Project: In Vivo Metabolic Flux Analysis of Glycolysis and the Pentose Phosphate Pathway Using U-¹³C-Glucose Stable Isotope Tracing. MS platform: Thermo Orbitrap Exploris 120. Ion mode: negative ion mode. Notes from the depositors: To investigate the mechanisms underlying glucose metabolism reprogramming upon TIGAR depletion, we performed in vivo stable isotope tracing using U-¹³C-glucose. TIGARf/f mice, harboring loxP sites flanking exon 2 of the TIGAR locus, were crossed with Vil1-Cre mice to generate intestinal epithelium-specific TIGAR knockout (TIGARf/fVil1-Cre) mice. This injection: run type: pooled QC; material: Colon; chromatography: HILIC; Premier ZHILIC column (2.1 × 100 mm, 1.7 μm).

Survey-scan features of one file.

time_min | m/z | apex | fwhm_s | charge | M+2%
2.32 | 344.051 | 2.7e5 | 3 | 1 | 35
2.33 | 116.929 | 1.0e6 | 18 | - | -
2.33 | 242.014 | 2.4e5 | 3 | - | -
2.33 | 97.004 | 6.0e5 | 3 | 1 | -
2.33 | 114.031 | 5.8e5 | 3 | 1 | -
2.33 | 353.037 | 2.6e5 | 2 | 1 | -
2.33 | 337.063 | 2.5e5 | 2 | 1 | -
2.34 | 71.014 | 5.5e5 | 3 | 1 | -
2.34 | 217.035 | 3.6e5 | 3 | 1 | -
2.34 | 119.947 | 2.8e5 | 2 | - | -
2.36 | 127.999 | 2.2e5 | 2 | 1 | -
2.38 | 256.059 | 4.4e5 | 7 | 1 | 32
2.39 | 168.836 | 2.5e5 | 3 | - | -
2.39 | 201.025 | 2.3e5 | 2 | - | -
2.40 | 172.958 | 2.5e5 | 11 | - | -
2.41 | 129.019 | 1.9e6 | 1 | - | -
2.41 | 191.020 | 7.1e5 | 1 | - | -
2.41 | 168.836 | 2.2e5 | 2 | - | -
2.41 | 85.029 | 3.6e5 | 1 | - | -
2.42 | 99.009 | 4.9e5 | 2 | - | -
2.43 | 296.074 | 2.1e5 | 3 | 1 | -
2.43 | 233.078 | 2.5e5 | 3 | 1 | -
2.43 | 85.029 | 9.4e5 | 1 | 1 | -
2.44 | 273.942 | 2.8e5 | 6 | - | -
2.45 | 85.029 | 1.2e6 | 1 | 1 | -
2.45 | 363.093 | 2.3e5 | 2 | - | -
2.45 | 106.981 | 2.4e5 | 1 | - | -
2.46 | 222.098 | 1.5e6 | 2 | 1 | -
2.46 | 258.075 | 1.1e6 | 3 | 1 | 33
2.46 | 142.999 | 4.1e5 | 11 | 1 | -
2.46 | 285.094 | 2.8e5 | 3 | 1 | -
2.46 | 201.026 | 2.7e5 | 10 | - | -
2.46 | 367.062 | 2.5e5 | 3 | 1 | -
2.46 | 150.042 | 2.5e5 | 2 | - | -
2.46 | 337.040 | 2.4e5 | 6 | - | -
2.46 | 340.043 | 2.2e5 | 3 | 1 | 33
2.47 | 364.087 | 4.6e5 | 3 | 1 | -
2.47 | 380.061 | 2.1e5 | 3 | 1 | -
2.48 | 141.017 | 5.2e5 | 2 | - | -
2.48 | 153.002 | 4.3e5 | 3 | - | -
2.48 | 457.076 | 2.1e5 | 2 | - | -
2.48 | 106.981 | 1.7e6 | 3 | 1 | 5
2.48 | 79.957 | 9.6e5 | 3 | - | -
2.48 | 80.965 | 4.3e5 | 3 | - | -
2.48 | 272.125 | 3.6e5 | 3 | - | -
2.48 | 152.999 | 2.2e5 | 3 | - | -
2.49 | 134.895 | 1.4e6 | 1 | - | -
2.49 | 294.993 | 4.5e5 | 5 | 1 | -
2.49 | 203.087 | 2.9e5 | 5 | - | -
2.49 | 326.994 | 7.9e5 | 2 | 1 | 9
2.49 | 342.968 | 4.3e5 | 2 | - | -
2.49 | 88.040 | 2.7e5 | 3 | - | -
2.50 | 134.895 | 1.4e6 | 3 | - | -
2.50 | 191.020 | 1.6e6 | 4 | - | -
2.50 | 236.980 | 9.9e5 | 3 | - | -
2.50 | 136.892 | 4.7e5 | 4 | - | -
2.50 | 242.065 | 2.0e5 | 4 | - | -
2.51 | 160.061 | 2.5e5 | 4 | - | -
2.51 | 205.072 | 2.1e5 | 4 | - | -
2.51 | 148.044 | 1.6e6 | 4 | 1 | -
2.52 | 173.009 | 3.8e5 | 11 | - | -
2.52 | 306.033 | 3.2e5 | 4 | 1 | -
2.52 | 233.021 | 2.1e5 | 5 | - | -
2.52 | 130.087 | 5.8e5 | 4 | - | -
2.52 | 85.030 | 4.0e5 | 2 | - | -
2.52 | 230.047 | 2.9e5 | 5 | - | -
2.53 | 158.939 | 2.9e5 | 9 | - | -
2.53 | 254.015 | 2.2e5 | 8 | - | -
2.55 | 99.009 | 4.0e5 | 2 | - | -
2.56 | 170.833 | 3.1e5 | 7 | - | -
2.56 | 154.947 | 2.9e5 | 6 | - | -
2.56 | 172.958 | 2.2e5 | 9 | - | -
2.57 | 116.929 | 8.6e5 | 5 | - | -
2.57 | 151.061 | 5.7e5 | 3 | 1 | -
2.57 | 141.017 | 6.5e5 | 8 | - | -
2.57 | 201.026 | 2.6e5 | 2 | - | -
2.57 | 119.947 | 2.1e5 | 6 | - | -
2.57 | 194.906 | 3.0e5 | 6 | - | -
2.58 | 146.966 | 7.8e5 | 5 | - | -
2.58 | 146.082 | 2.5e5 | 1 | - | -
2.59 | 171.947 | 4.0e5 | 1 | - | -
2.60 | 318.029 | 7.8e5 | 2 | 1 | -
2.60 | 146.082 | 3.9e5 | 2 | - | -
2.60 | 87.009 | 3.9e5 | 1 | - | -
2.60 | 276.062 | 2.1e5 | 2 | - | -
2.60 | 303.081 | 6.2e5 | 3 | 1 | -
2.60 | 330.117 | 3.1e5 | 2 | - | -
2.61 | 201.058 | 1.9e6 | 3 | 1 | -
2.61 | 200.061 | 4.9e5 | 3 | - | -
2.61 | 249.079 | 4.2e5 | 2 | - | -
2.61 | 316.121 | 2.1e5 | 2 | - | -
2.61 | 437.214 | 2.1e5 | 2 | - | -
2.61 | 173.963 | 3.5e5 | 4 | - | -
2.61 | 130.051 | 2.9e5 | 2 | - | -
2.61 | 99.926 | 2.3e5 | 5 | - | -
2.61 | 100.934 | 2.0e5 | 3 | - | -
2.62 | 277.024 | 7.5e5 | 5 | 1 | -
2.62 | 115.021 | 1.1e6 | 4 | - | -
2.62 | 293.033 | 7.7e5 | 2 | 1 | -
2.62 | 243.968 | 7.5e5 | 5 | 1 | -
2.62 | 270.975 | 3.6e5 | 4 | - | -
2.62 | 92.034 | 2.9e5 | 2 | - | -
2.62 | 87.009 | 1.5e6 | 2 | - | -
2.62 | 202.079 | 1.3e6 | 4 | 1 | -
2.62 | 307.035 | 8.2e5 | 3 | 1 | -
2.62 | 222.012 | 4.5e5 | 3 | - | -
2.62 | 309.119 | 2.1e5 | 4 | - | -
2.63 | 71.014 | 1.3e6 | 2 | 1 | -
2.63 | 203.087 | 9.5e5 | 3 | - | -
2.63 | 217.012 | 6.1e5 | 4 | - | -
2.63 | 201.071 | 3.2e5 | 3 | - | -
2.63 | 174.002 | 2.4e5 | 7 | - | -
2.63 | 130.087 | 5.2e5 | 6 | - | -
2.63 | 114.024 | 2.4e5 | 4 | - | -
2.64 | 175.025 | 1.0e6 | 2 | - | -
2.65 | 173.009 | 6.4e5 | 5 | - | -
2.65 | 142.999 | 8.1e5 | 2 | - | -
2.65 | 78.919 | 4.2e5 | 1 | - | -
2.66 | 129.019 | 1.7e6 | 3 | - | -
2.66 | 698.372 | 2.8e5 | 2 | 1 | -
2.66 | 158.939 | 2.2e5 | 3 | - | -
2.66 | 208.986 | 2.1e5 | 5 | - | -
2.66 | 173.009 | 7.6e5 | 4 | 1 | -
2.66 | 80.917 | 5.1e5 | 2 | - | -
2.66 | 115.004 | 2.4e5 | 4 | - | -
2.67 | 129.019 | 1.5e6 | 3 | - | -
2.67 | 171.947 | 8.1e5 | 4 | - | -
2.67 | 247.046 | 3.7e5 | 2 | 1 | -
2.68 | 222.098 | 7.1e5 | 1 | 1 | -
2.68 | 171.028 | 3.4e5 | 7 | - | -
2.68 | 223.040 | 4.2e5 | 2 | 1 | -
2.69 | 247.014 | 5.2e5 | 12 | 1 | -
2.69 | 345.096 | 4.1e5 | 3 | - | -
2.69 | 222.098 | 9.4e5 | 2 | 1 | -
2.69 | 171.947 | 7.0e5 | 2 | - | -
2.69 | 258.075 | 6.6e5 | 2 | 1 | 37
2.69 | 146.966 | 4.3e5 | 2 | - | -
2.69 | 157.062 | 2.5e5 | 2 | - | -
2.71 | 170.833 | 2.0e5 | 1 | - | -
2.71 | 85.004 | 5.3e5 | 4 | - | -
2.71 | 142.999 | 3.7e5 | 1 | - | -
2.72 | 241.047 | 2.2e5 | 3 | - | -
2.73 | 103.040 | 9.5e5 | 1 | - | -
2.73 | 171.947 | 5.1e5 | 4 | - | -
2.73 | 170.833 | 3.4e5 | 9 | - | -
2.73 | 130.087 | 3.3e5 | 5 | - | -
2.73 | 173.009 | 3.2e5 | 2 | - | -
2.74 | 429.136 | 1.4e6 | 3 | 1 | 3
2.74 | 402.117 | 6.7e5 | 3 | 1 | 33
2.74 | 134.895 | 5.6e5 | 3 | - | -
2.74 | 194.906 | 3.2e5 | 3 | - | -
2.75 | 103.040 | 1.4e6 | 2 | 1 | -
2.75 | 73.030 | 1.3e6 | 2 | 1 | -
2.75 | 141.017 | 6.8e5 | 4 | - | -
2.75 | 309.113 | 3.4e5 | 2 | 1 | -
2.77 | 146.966 | 9.7e5 | 11 | - | -
2.77 | 194.906 | 4.2e5 | 2 | - | -
2.77 | 171.947 | 3.5e5 | 5 | - | -
2.77 | 168.836 | 2.2e5 | 5 | - | -
2.78 | 116.929 | 9.8e5 | 13 | - | -
2.79 | 141.017 | 7.4e5 | 3 | - | -
2.80 | 160.062 | 3.1e5 | 2 | 1 | -
2.80 | 201.025 | 2.4e5 | 3 | - | -
2.81 | 116.072 | 1.2e6 | 1 | - | -
2.81 | 141.017 | 7.2e5 | 1 | - | -
2.81 | 139.985 | 4.8e5 | 1 | - | -
2.81 | 142.999 | 3.2e5 | 3 | - | -
2.82 | 141.017 | 7.5e5 | 2 | - | -
2.83 | 99.009 | 2.8e5 | 4 | - | -
2.83 | 172.958 | 2.3e5 | 9 | - | -
2.84 | 199.038 | 2.5e5 | 2 | - | -
2.84 | 85.004 | 5.2e5 | 9 | - | -
2.84 | 274.061 | 4.7e5 | 4 | 1 | -
2.84 | 224.962 | 3.3e5 | 2 | - | -
2.85 | 243.018 | 6.8e5 | 4 | 1 | 5
2.85 | 194.906 | 4.6e5 | 6 | - | -
2.85 | 198.075 | 3.6e5 | 4 | 1 | -
2.85 | 253.060 | 3.0e5 | 2 | - | -
2.85 | 136.892 | 2.7e5 | 7 | - | -
2.85 | 226.049 | 2.3e5 | 2 | - | -
2.85 | 300.040 | 7.6e5 | 4 | 1 | 6
2.85 | 173.009 | 3.4e5 | 6 | - | -
2.87 | 141.017 | 8.0e5 | 2 | - | -
2.88 | 130.087 | 3.1e5 | 3 | - | -
2.88 | 347.026 | 2.6e5 | 3 | 1 | -
2.89 | 99.009 | 3.1e5 | 3 | 1 | -
2.89 | 130.087 | 2.7e5 | 2 | - | -
2.90 | 142.999 | 3.4e5 | 3 | - | -
2.91 | 256.059 | 5.8e5 | 3 | 1 | 30
2.91 | 154.947 | 3.0e5 | 15 | - | -
2.91 | 283.078 | 2.1e5 | 3 | 1 | -
2.91 | 134.895 | 8.2e5 | 11 | - | -
2.92 | 194.906 | 4.5e5 | 3 | - | -
2.92 | 119.035 | 3.5e5 | 2 | 1 | -
2.93 | 328.045 | 9.4e5 | 3 | 1 | -
2.93 | 501.665 | 2.1e5 | 15 | 2 | -
2.93 | 116.929 | 1.3e6 | 5 | - | -
2.93 | 146.966 | 1.1e6 | 19 | - | -
2.93 | 162.056 | 9.0e5 | 2 | 1 | -
2.93 | 184.032 | 4.8e5 | 1 | - | -
2.93 | 172.958 | 4.6e5 | 2 | - | -
2.93 | 124.984 | 4.1e5 | 1 | - | -
2.93 | 157.013 | 4.0e5 | 1 | - | -
2.93 | 160.040 | 2.0e5 | 2 | - | -
2.94 | 141.017 | 8.0e5 | 2 | - | -
2.94 | 154.947 | 6.9e5 | 1 | - | -
2.94 | 119.947 | 3.7e5 | 15 | - | -
2.94 | 232.925 | 2.8e5 | 1 | - | -
2.94 | 296.008 | 6.7e5 | 4 | 1 | -
2.94 | 99.009 | 3.5e5 | 2 | - | -
2.94 | 142.999 | 3.6e5 | 3 | - | -
2.94 | 130.087 | 2.5e5 | 2 | - | -
2.94 | 514.673 | 2.0e5 | 18 | - | -
2.95 | 194.906 | 4.4e5 | 1 | - | -
2.96 | 217.003 | 1.8e6 | 17 | - | -
2.96 | 174.017 | 5.0e5 | 2 | 1 | -
2.96 | 288.966 | 3.0e5 | 2 | 1 | -
2.96 | 201.026 | 3.4e5 | 9 | - | -
2.96 | 170.833 | 2.1e5 | 3 | 1 | 53
2.98 | 87.009 | 2.9e5 | 4 | - | -
2.98 | 114.056 | 1.8e6 | 1 | - | -
2.98 | 350.109 | 8.7e5 | 5 | 1 | -
3.00 | 272.045 | 4.1e5 | 3 | 1 | -
3.00 | 99.009 | 3.7e5 | 1 | - | -
3.00 | 115.059 | 3.5e5 | 1 | 1 | -
3.00 | 242.927 | 2.2e5 | 4 | - | -
3.01 | 429.136 | 2.2e5 | 4 | - | -
3.01 | 254.015 | 2.2e5 | 28 | 1 | -
3.01 | 322.014 | 2.1e5 | 3 | - | -
3.01 | 142.999 | 4.8e5 | 6 | - | -
3.01 | 196.059 | 3.8e5 | 3 | 1 | -
3.01 | 346.058 | 2.5e5 | 3 | 1 | -
3.02 | 130.087 | 2.8e5 | 3 | - | -
3.02 | 217.083 | 1.9e5 | 2 | 1 | -
3.03 | 154.947 | 3.0e5 | 1 | - | -
3.04 | 165.034 | 3.2e5 | 3 | 1 | 8
3.04 | 172.958 | 2.1e5 | 1 | - | -
3.05 | 130.087 | 2.6e5 | 7 | - | -
3.06 | 142.999 | 3.2e5 | 2 | - | -
3.07 | 99.009 | 3.1e5 | 5 | - | -
3.08 | 194.906 | 4.6e5 | 5 | - | -
3.08 | 74.025 | 3.8e5 | 3 | - | -
3.08 | 284.052 | 2.7e5 | 4 | 1 | -
3.08 | 116.035 | 2.5e5 | 3 | - | -
3.08 | 265.044 | 5.4e5 | 3 | 1 | -
3.08 | 202.049 | 5.2e5 | 4 | - | -
3.08 | 163.040 | 3.9e5 | 2 | 1 | -
3.08 | 218.022 | 3.6e5 | 4 | 1 | 9
3.08 | 238.025 | 3.5e5 | 4 | 1 | 35
3.08 | 383.122 | 3.4e5 | 3 | 1 | -
3.08 | 399.096 | 2.8e5 | 2 | 1 | -
3.08 | 421.078 | 2.7e5 | 3 | 1 | 9
3.08 | 262.070 | 4.9e5 | 4 | 1 | -
3.08 | 300.026 | 2.1e5 | 4 | 1 | -
3.09 | 85.004 | 6.5e5 | 9 | - | -
3.11 | 116.929 | 1.0e6 | 6 | - | -
3.13 | 154.947 | 3.2e5 | 4 | - | -
3.14 | 141.017 | 1.3e6 | 12 | - | -
3.14 | 103.040 | 3.0e5 | 4 | - | -
3.15 | 201.025 | 3.4e5 | 6 | 1 | -
3.15 | 116.972 | 2.3e5 | 4 | - | -
3.15 | 116.929 | 1.1e6 | 4 | - | -
3.16 | 141.017 | 1.3e6 | 4 | 1 | 1
3.16 | 360.071 | 9.2e5 | 3 | 1 | -
3.16 | 172.958 | 2.6e5 | 6 | - | -
3.16 | 143.991 | 2.5e5 | 4 | - | -
3.16 | 290.945 | 2.1e5 | 16 | 1 | -
3.17 | 85.004 | 4.6e5 | 14 | - | -
3.18 | 154.947 | 2.7e5 | 1 | - | -
3.18 | 116.972 | 2.5e5 | 2 | - | -
3.18 | 181.072 | 5.3e5 | 5 | - | -
3.19 | 136.892 | 8.1e5 | 1 | - | -
3.19 | 119.947 | 6.5e5 | 3 | - | -
3.19 | 146.863 | 2.2e5 | 1 | - | -
3.19 | 121.944 | 2.1e5 | 5 | - | -
3.20 | 92.928 | 1.2e6 | 2 | - | -
3.20 | 199.805 | 9.4e5 | 1 | - | -
3.20 | 99.009 | 8.2e5 | 1 | - | -
3.20 | 182.930 | 7.5e5 | 1 | - | -
3.20 | 144.866 | 7.3e5 | 3 | - | -
3.20 | 142.999 | 5.4e5 | 7 | - | -
3.20 | 190.859 | 5.1e5 | 2 | - | -
3.20 | 146.864 | 4.6e5 | 2 | - | -
3.20 | 219.845 | 4.3e5 | 1 | - | -
3.20 | 216.880 | 4.1e5 | 1 | - | -
3.20 | 192.856 | 3.3e5 | 2 | - | -
3.20 | 243.899 | 2.0e5 | 2 | - | -
3.21 | 209.949 | 1.6e6 | 2 | 1 | 15
3.21 | 177.903 | 5.6e5 | 3 | - | -
3.21 | 171.889 | 2.0e5 | 1 | - | -
3.21 | 195.811 | 1.5e6 | 3 | - | -
3.21 | 153.869 | 1.3e6 | 3 | - | -
3.21 | 155.866 | 8.7e5 | 4 | - | -
3.21 | 191.858 | 8.1e5 | 2 | - | -
3.21 | 168.836 | 7.9e5 | 2 | - | -
3.21 | 145.866 | 5.6e5 | 2 | - | -
3.21 | 145.864 | 2.9e5 | 2 | - | -
3.21 | 201.802 | 2.6e5 | 2 | - | -
3.21 | 191.857 | 2.5e5 | 1 | - | -
3.21 | 147.861 | 2.3e5 | 2 | - | -
3.22 | 170.833 | 1.7e6 | 3 | - | -
3.22 | 99.009 | 1.6e6 | 3 | - | -
3.22 | 217.048 | 1.5e6 | 4 | 1 | 35
3.22 | 143.869 | 8.2e5 | 2 | - | -
3.22 | 172.830 | 7.2e5 | 3 | 1 | 40
3.22 | 112.988 | 5.8e5 | 3 | - | -
3.22 | 181.072 | 5.1e5 | 4 | - | -
3.22 | 293.176 | 5.0e5 | 1 | - | -
3.22 | 245.043 | 3.7e5 | 3 | - | -
3.22 | 193.854 | 3.7e5 | 2 | - | -
3.22 | 130.087 | 3.2e5 | 15 | - | -
3.22 | 172.832 | 2.9e5 | 2 | - | -
3.22 | 258.110 | 2.4e5 | 1 | - | -
3.22 | 262.784 | 2.4e5 | 2 | - | -
3.22 | 226.012 | 2.1e5 | 3 | - | -
3.22 | 83.014 | 2.0e5 | 2 | - | -
3.22 | 116.929 | 1.1e6 | 4 | - | -
3.22 | 199.072 | 5.9e5 | 2 | - | -
3.22 | 268.801 | 5.5e5 | 2 | - | -
3.22 | 198.809 | 5.4e5 | 3 | - | -
3.22 | 87.009 | 5.4e5 | 3 | - | -
3.22 | 71.014 | 4.8e5 | 5 | - | -
3.22 | 210.842 | 3.8e5 | 2 | - | -
3.22 | 208.845 | 3.1e5 | 2 | - | -
3.22 | 152.884 | 2.7e5 | 2 | - | -
3.22 | 260.787 | 2.6e5 | 1 | - | -
3.22 | 234.802 | 2.6e5 | 2 | - | -
3.22 | 282.778 | 2.4e5 | 2 | - | -
3.22 | 212.839 | 2.2e5 | 2 | - | -
3.22 | 264.781 | 2.1e5 | 2 | - | -
3.22 | 354.876 | 2.1e5 | 2 | - | -
3.22 | 247.094 | 2.0e5 | 2 | - | -
3.22 | 159.845 | 1.9e5 | 2 | - | -
3.22 | 189.861 | 1.5e6 | 3 | - | -
3.22 | 155.911 | 1.3e6 | 2 | 1 | 71
3.22 | 180.860 | 1.0e6 | 10 | - | -
3.22 | 350.109 | 9.8e5 | 3 | 1 | -
3.22 | 144.870 | 9.7e5 | 2 | - | -
3.22 | 169.831 | 8.8e5 | 4 | - | -
3.22 | 200.806 | 8.1e5 | 3 | - | -
3.22 | 158.939 | 5.4e5 | 1 | - | -
3.22 | 202.803 | 5.1e5 | 2 | - | -
3.22 | 300.040 | 4.8e5 | 4 | - | -
3.22 | 255.822 | 4.6e5 | 2 | - | -
3.22 | 284.775 | 3.9e5 | 2 | - | -
3.22 | 221.842 | 3.3e5 | 2 | - | -
3.22 | 270.798 | 3.2e5 | 2 | - | -
3.22 | 286.912 | 3.0e5 | 2 | - | -
3.22 | 272.883 | 2.9e5 | 2 | - | -
3.22 | 150.887 | 2.9e5 | 2 | - | -
3.22 | 345.178 | 2.9e5 | 4 | - | -
3.22 | 286.772 | 2.8e5 | 2 | - | -
3.22 | 266.804 | 2.8e5 | 2 | - | -
3.22 | 504.264 | 2.5e5 | 2 | - | -
3.22 | 236.799 | 2.2e5 | 2 | - | -
3.22 | 462.192 | 2.1e5 | 1 | - | -
3.22 | 360.128 | 2.1e5 | 4 | - | -
3.23 | 455.085 | 5.9e5 | 2 | - | -
3.23 | 195.906 | 5.1e5 | 2 | - | -
3.23 | 219.845 | 4.7e5 | 2 | - | -
3.23 | 257.819 | 4.1e5 | 2 | - | -
3.23 | 176.859 | 3.9e5 | 2 | - | -
3.23 | 289.070 | 2.7e5 | 2 | - | -
3.23 | 131.999 | 2.4e5 | 2 | - | -
3.23 | 159.905 | 2.2e5 | 2 | - | -
3.23 | 176.895 | 2.0e5 | 1 | - | -
3.23 | 202.079 | 1.4e6 | 4 | - | -
3.23 | 160.842 | 1.2e6 | 9 | - | -
3.23 | 203.087 | 9.2e5 | 4 | - | -
3.23 | 128.892 | 7.7e5 | 2 | 1 | -
3.23 | 177.860 | 6.8e5 | 2 | - | -
3.23 | 270.065 | 3.2e5 | 2 | - | -
3.23 | 192.911 | 2.2e5 | 2 | - | -
3.24 | 198.954 | 8.5e5 | 1 | - | -
3.24 | 359.125 | 8.2e5 | 5 | - | -
3.24 | 174.861 | 6.0e5 | 10 | - | -
3.24 | 283.030 | 3.1e5 | 3 | - | -
3.24 | 201.071 | 4.2e5 | 4 | - | -
3.25 | 404.133 | 3.3e5 | 3 | - | -
3.25 | 114.949 | 2.1e5 | 8 | - | -
3.25 | 80.965 | 1.3e6 | 1 | - | -
3.25 | 144.870 | 9.0e5 | 1 | - | -
3.25 | 285.045 | 3.8e5 | 3 | - | -
3.25 | 132.886 | 3.6e5 | 10 | - | -
3.26 | 178.859 | 6.3e5 | 10 | - | -
3.26 | 179.857 | 2.4e5 | 10 | - | -
3.26 | 181.072 | 3.6e5 | 1 | - | -
3.27 | 394.990 | 2.3e5 | 4 | - | -
3.27 | 162.839 | 1.1e6 | 5 | - | -
3.27 | 158.939 | 9.8e5 | 8 | - | -
3.27 | 70.946 | 3.5e5 | 9 | - | -
3.27 | 216.965 | 3.0e5 | 8 | - | -
3.28 | 837.340 | 2.1e5 | 5 | - | -
3.28 | 193.979 | 2.0e5 | 8 | - | -
3.29 | 99.926 | 3.8e5 | 6 | - | -
3.29 | 838.672 | 2.2e5 | 2 | - | -
3.29 | 197.958 | 3.4e5 | 8 | - | -
3.29 | 361.091 | 3.3e5 | 7 | - | -
3.30 | 838.006 | 3.0e5 | 6 | 1 | -
3.30 | 198.954 | 1.4e6 | 8 | - | -
